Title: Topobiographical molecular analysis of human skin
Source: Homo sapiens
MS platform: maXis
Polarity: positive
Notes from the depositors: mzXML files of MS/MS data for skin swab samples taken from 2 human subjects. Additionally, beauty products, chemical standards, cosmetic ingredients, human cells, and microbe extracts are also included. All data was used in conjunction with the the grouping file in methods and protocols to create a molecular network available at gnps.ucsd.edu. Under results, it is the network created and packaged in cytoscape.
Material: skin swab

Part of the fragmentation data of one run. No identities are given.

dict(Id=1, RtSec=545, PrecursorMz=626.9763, peaks=[(626.9755,999),(625.4539,120),(625.1268,160),(624.7958,135),(624.5460,139),(624.4523,130),(337.0972,135),(301.2111,137),(299.2357,132),(298.7371,194),(291.2292,113),(289.2371,162),(234.1785,113),(233.1732,166),(231.1956,318),(173.1529,711),(117.0891,192),(115.1109,329)])

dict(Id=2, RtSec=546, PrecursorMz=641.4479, peaks=[(641.4468,276),(639.5365,36),(639.4705,219),(638.9704,579),(638.4668,999),(637.9661,767),(630.9612,29),(629.9561,88),(629.4536,103),(369.2628,37),(359.2567,30),(301.2148,31),(272.1963,32),(243.1747,37),(214.1525,28),(174.1554,37),(173.1531,49),(115.1099,55)])

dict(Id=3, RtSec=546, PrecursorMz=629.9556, peaks=[(629.9500,240),(627.9716,611),(627.4734,891),(626.9739,731),(386.7974,196),(301.2148,328),(298.7371,248),(291.2170,192),(284.2654,204),(283.2598,999),(272.1940,244),(270.2241,236),(241.1973,188),(233.1759,256),(231.1935,631),(175.1300,188),(173.1527,539),(115.1102,476)])

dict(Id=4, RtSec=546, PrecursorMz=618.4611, peaks=[(616.5380,432),(616.4728,876),(616.4340,395),(615.4243,382),(599.4380,728),(407.2977,419),(365.1397,580),(333.1601,999),(270.7284,370),(233.1740,814),(232.1990,518),(231.1911,456),(177.0896,531),(175.1272,493),(174.1508,481),(173.1527,777),(129.0539,518),(115.1093,531)])

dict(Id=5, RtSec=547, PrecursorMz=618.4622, peaks=[(616.4785,236),(616.4174,272),(399.1808,183),(345.1273,213),(338.1028,195),(334.0000,165),(274.1743,165),(234.1738,165),(233.1088,160),(231.1943,236),(201.1127,195),(186.9948,183),(177.0918,160),(175.1304,236),(173.1519,999),(117.0914,183),(115.1097,195),(115.0717,160)])

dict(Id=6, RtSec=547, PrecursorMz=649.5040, peaks=[(649.5029,132),(647.9830,60),(647.6028,46),(647.4688,144),(646.4496,51),(645.9568,94),(568.9284,47),(365.1336,56),(338.1075,167),(337.1031,999),(307.1876,41),(283.2619,101),(260.2141,37),(204.1511,38),(191.1748,40),(171.8401,41),(157.1187,35),(121.1018,38)])

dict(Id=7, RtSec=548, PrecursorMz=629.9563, peaks=[(629.9511,383),(627.9786,510),(627.4787,819),(626.9727,876),(411.3566,408),(357.2763,246),(298.7390,267),(291.2169,250),(283.2611,464),(272.1940,299),(243.1751,302),(233.1702,334),(214.1526,218),(175.1331,274),(174.1539,278),(173.1528,999),(117.0889,324),(115.1109,640)])

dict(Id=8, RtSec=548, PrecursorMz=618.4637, peaks=[(616.5555,425),(616.4758,677),(615.4254,344),(599.4592,344),(523.3964,425),(495.2558,597),(407.2972,425),(365.1315,562),(345.1322,539),(291.2126,539),(289.2326,379),(272.1961,436),(233.1697,436),(231.1902,390),(201.1152,402),(177.0915,344),(175.1295,402),(173.1491,999)])

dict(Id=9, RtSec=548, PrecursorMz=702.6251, peaks=[(702.6242,607),(700.9934,82),(700.6072,92),(700.5280,97),(699.3836,80),(503.4057,80),(371.1030,92),(365.1340,999),(343.1516,70),(337.0993,80),(310.2827,127),(309.2755,724),(217.1402,67),(214.1506,77),(173.1559,90),(163.0724,157),(117.0912,92),(111.0832,80)])

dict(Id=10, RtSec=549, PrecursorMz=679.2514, peaks=[(677.6064,33),(677.5022,61),(676.6046,81),(664.4581,35),(663.4553,55),(640.4454,31),(439.2025,29),(409.2858,28),(366.1376,281),(365.1347,999),(339.1061,23),(338.1085,160),(337.1043,588),(284.2664,33),(283.2610,162),(269.7110,32),(243.1716,31),(141.1147,27)])

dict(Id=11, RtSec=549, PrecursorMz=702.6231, peaks=[(702.6208,849),(700.5237,78),(700.4813,76),(699.4929,78),(556.4218,60),(543.3726,65),(503.3783,65),(365.1353,999),(353.3258,62),(348.7589,60),(337.0916,97),(311.2928,88),(310.2811,166),(309.2770,680),(297.8845,67),(283.2666,83),(214.1526,95),(115.0810,72)])

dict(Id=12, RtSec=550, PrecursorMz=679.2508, peaks=[(677.6132,40),(677.5380,21),(677.4671,30),(676.6041,74),(664.4532,22),(663.4546,47),(367.1382,60),(366.1377,264),(365.1899,21),(365.1342,999),(338.1075,128),(337.1028,541),(327.0747,21),(323.2197,24),(284.2643,29),(283.2608,129),(233.1757,23)])

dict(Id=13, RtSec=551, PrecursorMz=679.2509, peaks=[(677.6116,43),(676.6082,87),(367.1407,64),(366.1371,195),(365.1348,999),(339.1111,39),(338.1065,99),(337.1026,558),(283.2618,125)])

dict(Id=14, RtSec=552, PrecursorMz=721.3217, peaks=[(721.3197,999),(719.6118,66),(719.5779,40),(719.4955,98),(718.8132,40),(718.6660,45),(718.0134,68),(717.3838,62),(418.2151,39),(381.1065,129),(300.2845,39),(284.2614,43),(283.3390,43),(283.2630,101),(255.2321,57),(239.1518,40),(227.1922,63),(177.0908,37)])

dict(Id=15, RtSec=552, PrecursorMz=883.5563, peaks=[(883.5515,999),(880.6397,185),(849.6437,114),(815.6258,91),(761.5151,95),(710.0341,98),(578.3137,91),(545.2394,91),(365.1299,129),(339.3097,132),(292.2189,98),(269.7187,193),(269.0726,178),(267.2689,91),(255.1557,95),(219.1016,102),(207.1361,102),(111.0392,91)])

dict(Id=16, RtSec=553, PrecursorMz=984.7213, peaks=[(984.7189,999),(982.7257,131),(980.7623,208),(953.1465,143),(686.4659,232),(685.4622,345),(673.4868,149),(672.4908,220),(671.4803,273),(361.2794,149),(336.2193,226),(335.2202,339),(335.1456,131),(328.9109,131),(281.2511,131),(217.1490,131),(192.9437,143),(136.1160,155)])

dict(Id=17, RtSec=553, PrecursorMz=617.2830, peaks=[(617.2906,999),(615.4409,124),(597.5460,109),(498.4245,97),(342.7847,101),(337.0987,132),(336.2821,109),(327.2510,163),(310.2788,225),(309.2827,128),(291.2240,101),(243.1716,101),(189.1105,97),(184.8829,97),(175.1291,117),(138.0901,101),(133.0990,101),(105.0814,93)])

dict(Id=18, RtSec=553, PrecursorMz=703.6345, peaks=[(703.6266,165),(701.5016,92),(700.5071,32),(366.1395,229),(365.1344,999),(355.3129,28),(311.2926,68),(311.0174,37),(310.2792,80),(309.2778,390),(272.2026,32),(269.2520,35),(233.1728,29),(231.1942,39),(214.1622,29),(173.1509,43),(163.0732,40),(157.1212,37)])

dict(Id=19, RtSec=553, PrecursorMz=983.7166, peaks=[(983.7136,999),(981.7923,47),(980.7810,113),(979.7634,109),(731.5010,47),(685.4648,198),(672.4910,56),(671.4823,215),(375.2523,87),(335.2188,258),(244.9574,47),(147.1131,49),(131.0836,47),(124.0889,43),(123.1164,43),(110.0671,49),(107.0819,43),(93.0669,43)])

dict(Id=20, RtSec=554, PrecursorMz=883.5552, peaks=[(883.5536,999),(881.5760,97),(880.6090,97),(879.6075,149),(878.1710,79),(682.4464,73),(599.2767,76),(545.2363,97),(417.1866,88),(347.1788,73),(337.1003,73),(312.3053,70),(284.0252,70),(178.0934,82),(177.0910,107),(175.1079,70),(163.1109,82),(111.0454,76)])

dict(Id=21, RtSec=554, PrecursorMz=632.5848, peaks=[(632.5808,372),(629.4719,124),(627.4780,159),(615.5601,145),(613.4649,117),(433.3488,113),(347.2594,89),(337.0990,216),(284.2687,223),(283.2612,999),(269.7149,89),(231.1950,152),(203.1608,89),(195.0981,92),(185.1370,89),(173.1525,92),(134.0870,85),(116.1155,106)])

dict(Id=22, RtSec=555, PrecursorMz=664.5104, peaks=[(664.5075,999),(662.5416,84),(662.4927,79),(661.8365,37),(656.9977,38),(655.9951,74),(645.5181,37),(365.1309,173),(328.2765,42),(319.1836,52),(309.2845,35),(298.7371,38),(295.1831,35),(243.1731,35),(231.1941,48),(175.1299,62),(173.1483,47),(117.0902,85)])

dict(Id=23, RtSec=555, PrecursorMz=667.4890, peaks=[(667.4880,999),(665.9531,103),(665.5109,472),(665.0105,724),(664.5099,707),(663.8154,97),(659.4800,100),(658.4738,126),(656.4979,117),(655.9959,135),(365.1385,249),(295.1959,120),(283.2638,126),(255.1214,160),(175.1333,92),(173.1522,152),(117.0897,129),(115.1120,260)])

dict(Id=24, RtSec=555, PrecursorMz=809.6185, peaks=[(809.6096,999),(808.0980,291),(807.6570,108),(807.5804,349),(807.5283,119),(805.5849,146),(791.5755,98),(577.2992,105),(377.1971,122),(365.1339,356),(312.2968,152),(311.2926,694),(284.2635,132),(283.2614,962),(201.1091,115),(173.1522,240),(117.0884,98),(115.1105,132)])

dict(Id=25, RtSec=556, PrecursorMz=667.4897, peaks=[(667.4876,891),(665.9513,50),(665.5128,413),(665.0104,730),(664.5096,999),(658.4744,86),(657.0049,93),(656.4927,130),(655.9921,262),(365.1375,63),(270.2216,42),(269.7182,84),(233.1731,42),(231.1931,61),(175.1318,45),(173.1534,108),(117.0891,44),(115.1110,78)])

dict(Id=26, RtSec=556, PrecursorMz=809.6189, peaks=[(809.6130,999),(808.0974,310),(807.5874,346),(807.0909,93),(801.5863,78),(722.3442,76),(366.1332,91),(365.1344,156),(337.1076,111),(312.2953,124),(311.2920,288),(309.2660,86),(284.2659,144),(283.2596,490),(231.1913,88),(173.1506,409),(117.0885,98),(115.1098,71)])

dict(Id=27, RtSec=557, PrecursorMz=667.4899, peaks=[(667.4888,799),(665.5107,412),(665.0081,999),(664.5091,889),(658.9793,32),(658.4697,42),(657.4922,32),(656.9929,49),(656.5040,75),(655.9967,154),(289.2373,31),(270.2199,32),(231.1942,59),(175.1299,33),(174.1591,39),(173.1521,120),(117.0893,66),(115.1112,71)])

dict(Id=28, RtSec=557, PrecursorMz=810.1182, peaks=[(810.1118,999),(808.5115,107),(808.0931,126),(807.5917,289),(801.5937,132),(801.1047,113),(377.2076,148),(365.1301,207),(311.2921,387),(291.2052,104),(290.2442,110),(284.2632,233),(283.2615,817),(231.1959,163),(201.1116,104),(175.1327,119),(173.1510,242),(115.1103,236)])

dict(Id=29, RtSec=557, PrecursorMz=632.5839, peaks=[(632.5816,382),(629.4831,84),(615.5457,96),(614.4704,102),(469.3058,90),(440.3958,102),(433.3464,232),(369.3636,84),(365.1386,81),(357.2177,108),(342.2751,105),(341.2632,226),(340.2824,84),(323.2886,87),(284.2636,292),(283.2602,999),(175.1290,129),(130.0567,87)])

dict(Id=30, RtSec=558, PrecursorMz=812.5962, peaks=[(812.5946,645),(810.7286,115),(810.6122,618),(810.1124,999),(809.6965,107),(809.6157,717),(809.1120,93),(808.6852,144),(808.5993,96),(499.3293,93),(369.2655,96),(365.1334,101),(283.2615,221),(231.1948,109),(214.1476,85),(173.1531,293),(117.0903,189),(115.1108,170)])

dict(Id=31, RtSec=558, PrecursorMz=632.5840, peaks=[(632.5839,999),(629.4916,116),(616.5517,136),(615.5534,192),(469.3135,104),(433.3508,180),(377.3283,160),(342.2692,204),(341.2675,500),(337.1035,204),(327.2544,132),(298.7257,108),(284.2644,416),(283.2634,959),(264.2062,100),(260.1532,132),(191.9315,112),(141.1156,100)])

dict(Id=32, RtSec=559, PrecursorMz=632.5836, peaks=[(632.5837,592),(629.4860,117),(619.5402,91),(615.5615,174),(435.3454,65),(433.3509,122),(429.3306,65),(374.2018,65),(341.2703,93),(338.1166,73),(337.0966,119),(284.2624,161),(283.2621,999),(250.2570,62),(195.1510,70),(195.1232,62),(163.0805,70),(153.1174,65)])

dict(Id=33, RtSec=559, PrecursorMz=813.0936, peaks=[(813.0941,615),(811.5823,92),(811.3785,127),(811.1149,334),(810.6157,735),(810.1168,986),(809.6101,999),(437.3388,102),(371.2425,92),(366.1356,90),(365.1348,227),(337.0999,117),(283.2632,112),(273.1790,95),(263.1699,105),(175.1332,169),(173.1527,257),(115.1109,207)])

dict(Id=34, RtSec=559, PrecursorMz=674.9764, peaks=[(674.9732,152),(673.4684,45),(672.4904,52),(671.4828,46),(670.9741,74),(506.3916,25),(406.2627,27),(366.1369,48),(365.1339,999),(338.1021,29),(337.1023,397),(295.2618,26),(284.2649,56),(283.2614,425),(259.2081,25),(255.2383,36),(214.1511,26),(173.1547,26)])

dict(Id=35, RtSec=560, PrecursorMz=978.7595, peaks=[(978.7563,999),(976.7350,153),(976.6851,111),(685.4689,111),(671.4812,267),(663.4859,130),(649.5015,156),(645.4881,133),(632.5057,175),(631.4944,248),(573.3331,118),(335.2228,130),(295.2267,172),(277.2161,126),(197.1279,99),(181.1150,99),(119.0887,114),(97.1009,95)])

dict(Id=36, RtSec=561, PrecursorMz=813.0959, peaks=[(813.0965,617),(811.5225,125),(811.1279,242),(810.6179,800),(810.1138,999),(809.6125,754),(809.1036,84),(499.3741,87),(365.1288,89),(284.2679,130),(283.2649,79),(233.1729,84),(232.1931,89),(231.1922,204),(177.0900,94),(173.1526,257),(117.0899,112),(115.1105,145)])

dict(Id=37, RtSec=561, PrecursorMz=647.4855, peaks=[(647.4943,158),(645.7947,76),(645.4996,91),(644.9807,74),(644.5065,55),(644.4534,72),(627.4767,51),(338.1068,135),(337.1038,999),(319.1797,49),(309.2791,72),(277.1650,51),(262.1871,53),(233.1696,59),(173.1524,166),(165.0899,51),(145.1017,53),(141.1133,57)])

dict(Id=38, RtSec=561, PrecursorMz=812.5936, peaks=[(812.5933,776),(810.6157,336),(810.3709,50),(810.1133,999),(809.6152,981),(808.6893,116),(801.0836,63),(337.1050,89),(283.2611,163),(243.1747,49),(233.1706,86),(231.1964,80),(177.0904,58),(176.1409,45),(173.1514,154),(117.0904,146),(115.1110,96),(115.0746,60)])

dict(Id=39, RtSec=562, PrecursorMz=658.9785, peaks=[(658.9724,439),(657.4629,246),(657.0010,282),(656.4935,612),(655.9999,987),(365.1369,205),(330.2305,270),(327.7597,246),(309.2776,999),(298.7356,290),(292.2163,181),(269.7162,362),(233.1741,274),(231.1944,334),(185.1355,177),(175.1315,306),(173.1524,866),(115.1104,487)])

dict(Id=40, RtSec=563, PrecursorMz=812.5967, peaks=[(812.5959,961),(810.6187,545),(810.1169,999),(810.0363,61),(809.6890,188),(809.6158,685),(809.5176,74),(808.6777,86),(643.4227,61),(411.3560,61),(284.2649,132),(283.2619,260),(233.1730,66),(231.1926,147),(175.1357,63),(173.1526,228),(117.0903,136),(115.1113,165)])

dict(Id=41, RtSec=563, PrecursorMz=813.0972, peaks=[(813.0951,645),(811.1141,243),(810.6168,761),(810.1165,999),(809.9901,53),(809.6833,90),(809.6146,608),(808.6873,61),(803.5909,56),(365.1371,99),(284.2634,64),(283.2585,63),(233.1721,54),(231.1921,64),(207.0991,52),(173.1510,166),(117.0908,74),(115.1103,111)])

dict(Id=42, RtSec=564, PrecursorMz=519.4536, peaks=[(517.4042,165),(517.3635,195),(379.2981,158),(365.1367,256),(323.2933,189),(251.0472,140),(239.1388,231),(223.1431,140),(193.1166,177),(191.1090,165),(177.0902,999),(175.1108,219),(166.0928,140),(164.0748,244),(141.1614,195),(119.0497,140),(105.0328,451),(98.9817,207)])

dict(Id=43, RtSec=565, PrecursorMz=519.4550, peaks=[(519.4572,126),(517.3792,112),(380.2986,105),(379.2940,217),(377.1978,119),(323.2881,175),(263.1634,112),(239.1415,255),(194.1192,98),(193.1215,175),(179.1005,150),(178.0920,220),(177.0893,999),(141.1649,150),(111.0455,101),(106.0374,272),(105.0324,290),(98.9842,339)])

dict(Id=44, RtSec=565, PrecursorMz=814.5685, peaks=[(814.5739,386),(812.5945,949),(812.4410,50),(812.0939,999),(811.6264,81),(811.1165,154),(810.6162,157),(810.1301,70),(619.4417,42),(377.1961,50),(367.1420,45),(366.1393,141),(365.1340,243),(307.2682,48),(231.1943,60),(214.1545,53),(173.1503,202),(115.1089,125)])

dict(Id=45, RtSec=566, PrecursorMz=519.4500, peaks=[(519.4468,137),(477.3017,82),(442.4928,92),(379.2935,110),(377.1941,171),(324.3047,86),(263.1591,116),(252.0687,86),(239.1404,235),(178.0929,205),(177.0885,999),(157.1013,79),(141.1606,147),(127.0744,73),(124.0447,82),(123.0436,162),(105.0328,76),(98.9823,269)])

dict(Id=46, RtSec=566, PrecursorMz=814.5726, peaks=[(814.5711,455),(812.5942,890),(812.4445,68),(812.0919,999),(811.6202,120),(811.5754,58),(811.1143,85),(810.6980,71),(810.6112,332),(810.1113,81),(801.6219,68),(427.3184,53),(338.1221,53),(233.1802,76),(231.1940,66),(177.0907,75),(173.1549,134),(115.1108,107)])

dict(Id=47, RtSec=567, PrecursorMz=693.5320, peaks=[(693.5281,999),(691.5921,132),(691.5087,288),(685.5160,106),(685.0146,115),(673.5154,71),(338.1131,78),(337.1075,80),(335.2657,71),(309.2737,127),(255.2300,151),(231.1924,137),(209.1123,80),(174.1569,78),(173.1506,97),(141.1115,92),(117.0908,113),(115.1128,104)])

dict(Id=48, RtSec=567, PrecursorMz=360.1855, peaks=[(165.0824,31),(164.0779,162),(163.0744,999),(106.0334,37),(105.0327,297)])

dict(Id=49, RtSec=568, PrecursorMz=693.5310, peaks=[(693.5298,999),(691.5138,151),(690.5118,45),(686.0242,66),(685.5142,94),(685.0174,62),(563.3797,38),(366.1403,36),(365.1331,58),(355.2756,39),(309.2825,43),(283.2644,45),(255.2222,41),(233.1714,47),(175.1283,37),(173.1524,114),(117.0891,68),(115.1100,83)])

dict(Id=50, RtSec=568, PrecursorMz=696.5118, peaks=[(696.5115,913),(694.5328,678),(694.0323,964),(693.5314,999),(685.5107,80),(685.0016,91),(381.1084,131),(337.1024,80),(309.2767,73),(289.2338,71),(283.2665,82),(233.1737,78),(231.1943,93),(175.1304,71),(173.1520,257),(117.0895,133),(115.1114,164),(115.0745,84)])

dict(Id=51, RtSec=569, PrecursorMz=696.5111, peaks=[(696.5094,891),(694.5331,450),(694.2007,47),(694.0314,980),(693.5283,999),(688.5148,45),(687.9975,54),(687.4916,40),(686.5237,50),(686.0113,52),(685.5192,61),(685.0191,54),(309.2740,46),(283.2625,57),(231.1914,117),(173.1511,94),(117.0890,52),(115.1118,63)])

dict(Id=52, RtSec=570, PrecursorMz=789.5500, peaks=[(789.5478,999),(787.6182,200),(787.5688,212),(786.5804,212),(624.4609,126),(618.4096,114),(596.4321,126),(377.1970,120),(337.1082,120),(309.2788,212),(235.0995,117),(233.0793,148),(208.1044,111),(207.0980,154),(189.0953,129),(177.0883,129),(161.0977,123),(144.0880,135)])

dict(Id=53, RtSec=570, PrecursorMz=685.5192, peaks=[(685.5139,999),(683.5171,484),(683.1737,173),(683.0248,194),(682.8348,232),(682.5522,183),(328.2549,159),(301.2198,242),(299.7471,176),(298.7401,180),(291.2166,169),(269.7224,180),(241.0667,280),(233.1726,190),(231.1935,290),(221.0448,349),(173.1507,678),(115.1101,411)])

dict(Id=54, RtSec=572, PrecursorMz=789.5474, peaks=[(789.5494,999),(787.5984,126),(787.5790,126),(786.5836,146),(785.5909,87),(617.4072,89),(505.2763,144),(366.1368,87),(365.1342,99),(353.1574,129),(309.2761,92),(291.2117,84),(233.0776,99),(231.1928,82),(207.1048,99),(189.0862,102),(187.0756,102),(143.0875,126)])

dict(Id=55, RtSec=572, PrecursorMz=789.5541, peaks=[(789.5450,999),(787.6022,272),(786.5865,254),(785.6378,120),(785.5858,162),(617.4041,198),(596.4199,102),(354.3469,145),(353.1596,152),(337.0982,138),(311.2953,102),(280.0897,117),(279.0861,201),(255.1622,95),(252.1068,95),(217.0809,95),(206.0864,159),(187.0738,106)])

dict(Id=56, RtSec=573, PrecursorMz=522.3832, peaks=[(522.3832,693),(519.4573,275),(507.4536,204),(507.4222,245),(380.2948,285),(379.2926,418),(355.2831,479),(351.8401,214),(336.1329,214),(283.0547,194),(240.1408,306),(239.1364,907),(237.1331,224),(221.1311,204),(177.0948,204),(125.1321,194),(105.0339,367),(98.9834,999)])

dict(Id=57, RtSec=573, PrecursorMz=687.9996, peaks=[(687.9986,378),(686.0200,204),(685.5162,999),(685.4137,230),(685.0167,727),(542.4036,234),(365.1365,289),(298.7382,187),(289.2360,187),(272.1959,310),(269.7123,204),(233.1726,200),(231.1949,438),(223.0553,196),(214.1530,187),(173.1519,672),(117.0912,395),(115.1094,268)])

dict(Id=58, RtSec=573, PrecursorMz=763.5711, peaks=[(763.5732,597),(761.5405,119),(760.5844,122),(760.4500,70),(729.5565,73),(682.6705,73),(543.4377,70),(453.4166,89),(365.1328,95),(312.2973,140),(311.2917,354),(309.2803,70),(307.2622,76),(284.2610,300),(283.2621,999),(267.2755,73),(261.1047,92),(133.0838,130)])

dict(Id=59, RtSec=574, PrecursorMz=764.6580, peaks=[(764.6616,669),(762.6374,101),(762.5699,72),(762.5026,98),(761.6297,98),(428.8325,72),(365.1372,72),(337.1017,83),(312.2885,85),(311.2917,274),(284.2626,281),(283.2621,999),(244.1679,70),(233.1720,88),(207.1077,72),(187.0711,93),(151.1101,88),(140.1020,77)])

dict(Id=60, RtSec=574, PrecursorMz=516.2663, peaks=[(507.7940,72),(477.3179,67),(379.2961,99),(378.1981,116),(377.1969,243),(355.2864,99),(339.2090,58),(327.2486,77),(239.1385,79),(235.1503,67),(178.0916,130),(177.0895,999),(141.1644,101),(139.1154,65),(123.0427,87),(105.0323,421),(98.9839,154),(80.9532,70)])

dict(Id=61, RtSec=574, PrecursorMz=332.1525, peaks=[(330.3152,52),(295.1953,50),(279.1865,41),(209.1199,61),(187.1445,66),(156.1012,69),(150.0619,149),(149.0592,999),(143.9188,52),(129.0521,55),(106.0344,99),(105.0327,377)])

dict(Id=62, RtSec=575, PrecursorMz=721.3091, peaks=[(721.3189,999),(718.3889,54),(718.0291,54),(683.5750,56),(381.1091,113),(380.9435,58),(344.2406,49),(337.1040,71),(315.2783,54),(309.2730,91),(284.2679,62),(283.2642,242),(243.1753,64),(234.1758,47),(177.0898,84),(173.1528,53),(120.0867,51),(112.0472,49)])

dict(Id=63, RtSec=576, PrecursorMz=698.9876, peaks=[(698.9884,486),(697.0106,493),(696.5107,930),(696.0080,999),(695.5311,38),(695.0439,31),(687.9979,31),(687.4922,33),(621.4308,21),(429.2780,34),(369.2571,32),(343.1554,24),(309.2774,157),(301.2178,26),(272.1985,23),(243.1724,25),(173.1508,89),(115.1092,28)])

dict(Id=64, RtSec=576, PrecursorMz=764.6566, peaks=[(764.6564,999),(762.6686,123),(762.5811,166),(761.5716,88),(761.0660,95),(760.5436,69),(699.4891,109),(554.3995,95),(405.3177,71),(365.1362,95),(353.1569,69),(351.2014,64),(323.2928,78),(311.2939,225),(307.2622,107),(284.2672,180),(283.2617,790),(212.1682,71)])

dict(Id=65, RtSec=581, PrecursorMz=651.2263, peaks=[(649.4641,48),(649.3129,36),(648.5815,48),(603.6630,34),(495.8494,29),(467.8517,32),(365.1361,50),(339.1136,51),(338.1045,187),(337.1872,32),(337.1027,999),(327.1899,37),(309.2743,126),(282.2574,37),(281.2443,93),(255.2284,62),(175.1295,28),(121.0997,50)])

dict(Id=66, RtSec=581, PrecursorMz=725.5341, peaks=[(725.5295,529),(723.5565,476),(723.3849,107),(723.3247,160),(723.0549,769),(722.5519,999),(722.3217,502),(722.1973,76),(721.8937,137),(721.6503,131),(721.3183,234),(381.1125,201),(337.1019,320),(283.2645,144),(185.1347,96),(173.1519,125),(117.0880,105),(115.1090,111)])

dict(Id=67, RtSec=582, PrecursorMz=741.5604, peaks=[(741.5607,999),(739.8889,172),(739.5831,242),(739.2296,225),(739.0839,282),(738.5983,168),(738.3217,135),(730.6047,115),(505.3557,106),(421.2256,131),(401.2138,143),(312.2976,147),(311.2916,737),(309.2787,246),(284.2628,111),(283.2607,790),(171.1359,160),(129.9890,119)])

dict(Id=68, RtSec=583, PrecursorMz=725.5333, peaks=[(725.5300,680),(723.5541,527),(723.3279,135),(723.0524,999),(722.5502,900),(722.3183,360),(721.3195,109),(716.5107,68),(714.5489,104),(714.0374,89),(365.1295,68),(337.1033,161),(298.7361,58),(231.1947,59),(175.1304,70),(173.1539,214),(117.0952,65),(115.1113,129)])

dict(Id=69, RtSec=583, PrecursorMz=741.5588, peaks=[(741.5578,543),(739.6080,383),(739.5576,438),(739.2275,137),(739.1009,242),(738.6038,520),(738.3026,146),(737.5829,146),(366.1351,187),(365.1337,173),(337.0970,146),(323.2924,137),(312.2962,297),(311.2908,999),(284.2675,301),(283.2643,529),(173.1519,164),(171.1360,260)])

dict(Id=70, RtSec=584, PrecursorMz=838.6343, peaks=[(838.6383,999),(836.3618,121),(836.1318,130),(835.7090,196),(835.5689,205),(834.7167,167),(312.2971,138),(311.2997,138),(309.2748,213),(297.1004,226),(279.0847,272),(243.1810,125),(233.1711,155),(227.2017,205),(226.9458,176),(175.1330,171),(173.1510,372),(115.1102,364)])

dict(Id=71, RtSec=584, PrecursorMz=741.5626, peaks=[(741.5609,863),(739.9305,127),(739.8865,234),(739.6122,177),(739.5611,292),(739.0800,206),(738.6066,641),(545.3582,136),(365.1308,263),(312.2971,300),(311.2934,682),(309.2761,189),(284.2611,123),(283.2613,999),(221.1163,148),(173.1512,164),(171.1363,185),(151.1141,111)])

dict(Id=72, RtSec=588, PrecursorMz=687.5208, peaks=[(687.5128,822),(685.5031,183),(684.8131,84),(684.5038,108),(678.1738,81),(403.2348,87),(402.2350,90),(401.2339,90),(365.1303,204),(353.2996,81),(311.2839,99),(310.2802,216),(309.2766,999),(297.3082,84),(283.2626,258),(255.2333,144),(230.1255,81),(133.0875,114)])

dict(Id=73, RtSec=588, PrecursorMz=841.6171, peaks=[(841.6162,698),(839.6389,650),(839.4179,132),(839.1332,999),(838.6373,939),(837.6196,104),(833.6070,88),(503.3189,91),(429.2744,85),(371.2294,91),(337.1007,113),(297.0964,91),(279.0825,160),(269.7187,101),(231.1940,129),(173.1511,283),(117.0886,122),(115.1101,132)])

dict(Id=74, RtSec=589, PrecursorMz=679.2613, peaks=[(677.6170,55),(677.4857,25),(676.6081,33),(676.5145,34),(663.4440,24),(541.7932,26),(399.3119,33),(380.2548,28),(379.3537,24),(367.1381,27),(366.1383,341),(365.1341,999),(338.1057,122),(337.1031,693),(284.2686,29),(283.2617,115),(209.1209,22),(115.1129,41)])
